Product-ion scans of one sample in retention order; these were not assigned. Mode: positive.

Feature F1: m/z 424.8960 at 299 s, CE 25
strong (>30%): 90.9769 220.9340 288.9212
weak (<5%): 220.9587

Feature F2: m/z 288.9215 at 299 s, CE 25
strong (>30%): 90.9769 220.9340

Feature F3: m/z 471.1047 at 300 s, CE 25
strong (>30%): 471.1046
medium (5-30%): 90.9771 116.0529 172.1152 220.9339 286.0339 288.9201 294.8812
weak (<5%): 80.9482 128.1435 164.9206 215.7471 262.9218 282.9029 284.0231 334.9148 362.8667 442.6809

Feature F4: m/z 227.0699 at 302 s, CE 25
strong (>30%): 84.9601 90.9769
medium (5-30%): 102.9704 125.9862 143.9966 158.9637 163.0273
weak (<5%): 167.0126

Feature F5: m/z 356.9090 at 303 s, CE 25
strong (>30%): 90.9770 220.9341 288.9214

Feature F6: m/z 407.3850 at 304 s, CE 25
strong (>30%): 407.3847
weak (<5%): 90.9769 149.0231 167.0336 351.3223

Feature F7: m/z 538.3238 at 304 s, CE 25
strong (>30%): 538.3240
medium (5-30%): 104.1072 167.9794 495.2809
weak (<5%): 80.9482 90.9769 124.9374 172.1155 184.0726 196.1115 220.9352 262.9226 286.0358 288.9217 299.0617 301.0606 362.8683 477.2715

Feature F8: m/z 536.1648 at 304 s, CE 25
strong (>30%): 299.0609
medium (5-30%): 80.9482 90.9768 104.1072 149.0442 167.0547 214.8887 223.0644 239.0947 262.9215 281.0521 330.8443 344.9751 359.0262 415.0359 503.1058

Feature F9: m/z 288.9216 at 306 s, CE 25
strong (>30%): 90.9770 220.9341

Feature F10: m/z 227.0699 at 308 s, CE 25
strong (>30%): 90.9770
medium (5-30%): 84.9601 125.9863 143.9966 158.9639 163.0276
weak (<5%): 102.9704

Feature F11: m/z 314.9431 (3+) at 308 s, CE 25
strong (>30%): 203.1276 250.9005 259.1899 268.9113
medium (5-30%): 90.9770 139.1116 164.9204 184.8887 206.9105 224.9210 232.8902 246.8578 246.9462 264.8698 273.9166 280.2350 291.9275 298.2443

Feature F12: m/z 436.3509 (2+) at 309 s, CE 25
strong (>30%): 90.9769 149.0227 220.9342 288.9214
medium (5-30%): 109.1010 167.0339 232.9052 300.8948 301.8522 436.3528
weak (<5%): 113.1329 116.2231 120.4387 256.2298 268.2298 308.2655 485.1781 727.2833

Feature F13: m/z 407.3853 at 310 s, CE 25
strong (>30%): 407.3848
weak (<5%): 90.9767 149.0233 220.9341 351.3224 361.3273

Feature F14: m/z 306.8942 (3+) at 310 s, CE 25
strong (>30%): 90.9770
medium (5-30%): 158.9636 216.8989 238.9073 260.8892 289.1783

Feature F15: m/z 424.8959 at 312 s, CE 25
strong (>30%): 90.9770 220.9340 288.9214
weak (<5%): 95.0858 214.8939

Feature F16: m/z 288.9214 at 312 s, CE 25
strong (>30%): 90.9769 220.9341

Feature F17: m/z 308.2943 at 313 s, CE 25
strong (>30%): 308.2941
medium (5-30%): 90.9770 204.0873 285.0275
weak (<5%): 170.0996 202.0712 220.9046 240.9022 284.0198 290.2114 291.1953

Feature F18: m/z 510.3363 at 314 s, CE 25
strong (>30%): 510.3357
weak (<5%): 80.9483 90.9769 104.1070 158.9637 220.9341 226.9508 238.9055 272.1070 283.9583 288.9214 294.8777 306.8956

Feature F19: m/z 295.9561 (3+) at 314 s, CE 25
strong (>30%): 90.9770
medium (5-30%): 80.9481 228.0362 278.2175 279.2309

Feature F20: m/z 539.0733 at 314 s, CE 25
strong (>30%): 172.1151 196.1117 286.0349 539.0729
medium (5-30%): 91.0545 116.0529 390.0447
weak (<5%): 90.9770 211.9585 220.9354 288.9211 309.0515 463.1297

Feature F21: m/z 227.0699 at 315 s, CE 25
strong (>30%): 90.9769
medium (5-30%): 84.9601 125.9861 143.9965 158.9637 163.0270
weak (<5%): 102.9704 167.0122

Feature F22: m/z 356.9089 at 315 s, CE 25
strong (>30%): 90.9770 220.9340 288.9212

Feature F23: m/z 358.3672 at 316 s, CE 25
strong (>30%): 358.3675
medium (5-30%): 90.9769
weak (<5%): 80.9485 106.0868 152.9467 168.9642 193.9745 217.7684 220.9343 221.9387 298.8767 298.9178

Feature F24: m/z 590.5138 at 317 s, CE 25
strong (>30%): 312.3254 590.5128
medium (5-30%): 219.1737 454.8526
weak (<5%): 80.9480 90.9767 102.8964 140.1861 220.9348 288.9214 305.2108 312.2851 324.8943 330.3348 386.8664 404.8754

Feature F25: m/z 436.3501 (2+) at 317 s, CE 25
strong (>30%): 90.9769 220.9340 288.9209
medium (5-30%): 80.9478 97.1015 116.8380 149.0235 167.0339 170.4498 217.9762 300.8936 341.0586 537.6513
weak (<5%): 90.9423 231.6314 314.8224 334.7246 436.3544

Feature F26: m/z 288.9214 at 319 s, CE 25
strong (>30%): 90.9769 220.9340

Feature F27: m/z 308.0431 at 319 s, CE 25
strong (>30%): 204.0873 285.0273 308.0426
medium (5-30%): 90.9769 170.0995 202.0713 284.0193

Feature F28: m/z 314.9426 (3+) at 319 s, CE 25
strong (>30%): 203.1272 250.9007 259.1906 268.9110
medium (5-30%): 80.9482 90.9768 139.1114 184.8884 185.1176 224.9211 232.8910 246.8597 246.9458 264.8707 273.9165 280.2356 291.9272 298.2450

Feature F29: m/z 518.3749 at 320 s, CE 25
strong (>30%): 361.1916 417.2542 473.3170
weak (<5%): 500.4800

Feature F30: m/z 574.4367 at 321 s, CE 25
strong (>30%): 102.1279
weak (<5%): 288.9217

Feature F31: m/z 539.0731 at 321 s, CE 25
strong (>30%): 172.1150 196.1117 539.0726
medium (5-30%): 90.9767 91.0544 116.0530 220.9337 286.0344 288.9220 390.0443
weak (<5%): 80.9481 211.9589 294.8805 298.9862 309.0515 362.8689 463.1284

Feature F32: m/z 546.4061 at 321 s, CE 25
strong (>30%): 90.9767 194.9354 262.9224 481.8166
medium (5-30%): 207.9179 211.7939 218.2252 220.9341 288.9228 330.8422 330.9093 350.8927 410.8504

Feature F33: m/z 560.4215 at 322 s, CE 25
strong (>30%): 88.1124
medium (5-30%): 90.9771 220.9342 288.9217 424.8336

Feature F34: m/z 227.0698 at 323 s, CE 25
strong (>30%): 90.9770
medium (5-30%): 84.9601 102.9705 125.9862 143.9966 158.9638 163.0273 167.0125

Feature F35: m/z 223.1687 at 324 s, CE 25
strong (>30%): 205.1585 223.1674
medium (5-30%): 81.0702 95.0858 97.0079 97.0649 107.0859 109.1012 119.0857 121.0647 121.1013 135.0804 141.9586 147.1168 163.1485 164.9204 187.1477 200.9726

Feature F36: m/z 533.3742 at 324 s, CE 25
strong (>30%): 90.9769 220.9365 350.8933 356.8500 361.1916 378.8343
medium (5-30%): 107.9665 148.1921 331.9258 424.8389 477.8236

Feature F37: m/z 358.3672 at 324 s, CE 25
strong (>30%): 358.3674
weak (<5%): 80.9483 90.9768 161.0181 161.8271 164.9205 168.9630 220.9345 221.9359 289.9249 298.8770 298.9163 316.8878 330.8923 340.3548 355.9583

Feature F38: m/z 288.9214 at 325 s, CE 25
strong (>30%): 90.9769 220.9340

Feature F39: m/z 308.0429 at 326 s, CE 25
strong (>30%): 90.9769 204.0870 285.0274 308.0434
medium (5-30%): 170.0987 202.0718 220.9055 284.0189 290.1787
weak (<5%): 258.8938

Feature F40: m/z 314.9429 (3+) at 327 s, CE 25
strong (>30%): 203.1274 250.9005 259.1902 268.9110
medium (5-30%): 90.9771 121.1009 139.1112 184.8883 185.1166 214.3302 232.8900 246.8592 246.9454 264.8692 273.9154 280.2351 291.9260 298.2448

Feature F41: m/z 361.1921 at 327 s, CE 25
strong (>30%): 249.0669 305.1293 361.1917

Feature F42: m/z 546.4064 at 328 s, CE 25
strong (>30%): 90.9770 262.9218
medium (5-30%): 80.9485 87.8812 116.1143 178.0667 194.9353 217.1302 220.9321 350.8938 407.8241 410.8577 442.4266 481.8169 528.5142

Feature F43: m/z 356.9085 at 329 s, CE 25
strong (>30%): 90.9769 220.9339 288.9212
weak (<5%): 213.7912

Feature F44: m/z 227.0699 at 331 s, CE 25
strong (>30%): 90.9769
medium (5-30%): 84.9601 125.9861 143.9966 158.9637 163.0275

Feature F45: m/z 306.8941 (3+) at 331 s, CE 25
strong (>30%): 90.9770
medium (5-30%): 158.9639 216.8991 238.9066 260.8878 289.1794

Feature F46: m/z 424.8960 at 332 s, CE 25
strong (>30%): 90.9769 220.9341 288.9217
weak (<5%): 95.0859 288.9583 356.8459

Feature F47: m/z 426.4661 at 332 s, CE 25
strong (>30%): 426.4656
weak (<5%): 80.9481 90.9769 164.9209 220.9338 288.9213 298.9205 357.9929 385.1762

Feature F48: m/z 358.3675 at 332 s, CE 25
strong (>30%): 358.3676
medium (5-30%): 90.9770
weak (<5%): 80.9481 88.1179 110.8612 164.9196 168.9634 211.0125 220.9331 221.9379 261.9568 290.0083 298.8775 298.9190 305.1748 330.8938 340.3558

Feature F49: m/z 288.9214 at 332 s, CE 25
strong (>30%): 90.9769 220.9340

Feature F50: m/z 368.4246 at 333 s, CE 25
strong (>30%): 368.4254
medium (5-30%): 90.9770 220.9343
weak (<5%): 80.9479 81.0702 82.9452 95.0856 102.1277 107.9671 109.1011 164.9199 232.9075 256.9026 274.9041 325.8704 327.0788 330.8818 344.9768

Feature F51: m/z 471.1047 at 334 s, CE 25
strong (>30%): 172.1151 471.1046
medium (5-30%): 90.9769 116.0528 220.9338 286.0353 288.9204 294.8791
weak (<5%): 80.9481 128.1431 213.7628 213.7858 334.9144 362.8689

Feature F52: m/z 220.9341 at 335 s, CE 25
strong (>30%): 90.9769

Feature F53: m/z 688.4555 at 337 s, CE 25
strong (>30%): 89.0599 90.9772 133.0872 173.1173 288.9211 319.7124 335.2419 439.2556

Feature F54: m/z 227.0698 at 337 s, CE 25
strong (>30%): 90.9769
medium (5-30%): 84.9600 125.9861 143.9966 158.9637 163.0275

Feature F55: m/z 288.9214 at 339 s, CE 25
strong (>30%): 90.9769 220.9340

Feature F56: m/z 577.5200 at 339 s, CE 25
strong (>30%): 577.5148
medium (5-30%): 81.0702 83.0860 85.1012 90.9766 95.0857 97.1012 109.1009 123.1165 135.1166 239.2350 265.2515
weak (<5%): 93.0701 121.1006 165.1636 239.0947 288.9212 355.0673

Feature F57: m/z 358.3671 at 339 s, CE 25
strong (>30%): 358.3674
medium (5-30%): 90.9771
weak (<5%): 80.9483 98.0948 116.0524 161.0188 168.9632 220.9344 221.9379 222.8801 284.6991 289.9237 290.0084 298.8766 330.8932 340.3549

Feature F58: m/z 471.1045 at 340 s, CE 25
strong (>30%): 172.1150 471.1045
medium (5-30%): 116.0528 286.0348
weak (<5%): 90.9769 128.1432 213.7730 220.9338 282.2787 288.9203 294.8801 362.8671

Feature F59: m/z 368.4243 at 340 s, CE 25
strong (>30%): 368.4259
medium (5-30%): 90.9769 220.9339
weak (<5%): 81.0704 96.0309 97.1015 163.0270 164.9208 232.9084 327.0780 344.9776 345.9776

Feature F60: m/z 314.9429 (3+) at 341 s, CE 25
strong (>30%): 203.1273 250.9000 259.1899 268.9107 298.2459
medium (5-30%): 90.9768 121.1010 139.1114 164.9185 184.8883 185.1170 224.9209 232.8901 246.8590 246.9449 264.8677 273.9160 280.2352

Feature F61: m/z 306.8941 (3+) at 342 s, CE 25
strong (>30%): 90.9769
medium (5-30%): 158.9638 216.8987 238.9065 260.8866 289.1789

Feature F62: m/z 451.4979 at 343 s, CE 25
strong (>30%): 451.4979
medium (5-30%): 90.9768
weak (<5%): 80.9482 89.0600 117.0467 145.1213 155.0699 163.1320 255.1587 287.2017 315.8496 317.1951 365.8007

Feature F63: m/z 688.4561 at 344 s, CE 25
strong (>30%): 89.0600 90.9769 133.0867 361.0270 625.0211

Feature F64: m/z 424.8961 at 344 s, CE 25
strong (>30%): 90.9769 220.9341 288.9211
weak (<5%): 158.9632

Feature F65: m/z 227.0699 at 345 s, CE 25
strong (>30%): 90.9770
medium (5-30%): 84.9601 125.9862 143.9965 158.9638 163.0275
weak (<5%): 102.9704 167.0125

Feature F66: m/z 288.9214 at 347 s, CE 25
strong (>30%): 90.9769 220.9340

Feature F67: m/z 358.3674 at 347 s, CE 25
strong (>30%): 358.3674
medium (5-30%): 90.9771
weak (<5%): 161.0176 164.9204 168.9631 220.9340 221.9402 222.9365 298.8768 315.3170 340.3581

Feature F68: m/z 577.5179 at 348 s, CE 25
strong (>30%): 577.5144
medium (5-30%): 81.0701 83.0860 85.1013 95.0858 97.1012 109.1015 111.1170 121.1009 123.1164 135.1165 239.0938 239.2361 265.2507 355.0656
weak (<5%): 90.9769 125.1318 163.1470

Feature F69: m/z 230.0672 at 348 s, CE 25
strong (>30%): 170.1173 195.1373 212.1640 213.1120 213.1474
medium (5-30%): 147.0504 149.1323 153.0904 165.9629 170.0648 177.0902 184.8887 188.0988 195.1016
weak (<5%): 152.0780

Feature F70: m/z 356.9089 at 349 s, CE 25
strong (>30%): 90.9770 220.9340 288.9212
weak (<5%): 158.9636

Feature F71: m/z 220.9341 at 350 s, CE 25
strong (>30%): 90.9769

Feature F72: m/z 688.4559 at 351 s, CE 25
strong (>30%): 89.0602 133.0855 214.8309 230.7333 288.9213 361.0257 666.0376

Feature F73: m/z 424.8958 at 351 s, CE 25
strong (>30%): 90.9769 220.9339 288.9213
weak (<5%): 95.0859 158.9646 213.7830 239.1485 301.8557

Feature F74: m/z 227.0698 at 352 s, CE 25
strong (>30%): 90.9769
medium (5-30%): 84.9601 125.9861 143.9965 158.9638 163.0272

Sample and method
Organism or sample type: Homo sapiens
MS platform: ABI Sciex 6600 TripleTOF
Study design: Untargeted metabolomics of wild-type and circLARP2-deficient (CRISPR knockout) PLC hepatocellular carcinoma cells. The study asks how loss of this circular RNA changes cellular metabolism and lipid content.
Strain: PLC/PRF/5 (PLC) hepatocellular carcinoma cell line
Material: Cultured cells
Genotype: wild type
This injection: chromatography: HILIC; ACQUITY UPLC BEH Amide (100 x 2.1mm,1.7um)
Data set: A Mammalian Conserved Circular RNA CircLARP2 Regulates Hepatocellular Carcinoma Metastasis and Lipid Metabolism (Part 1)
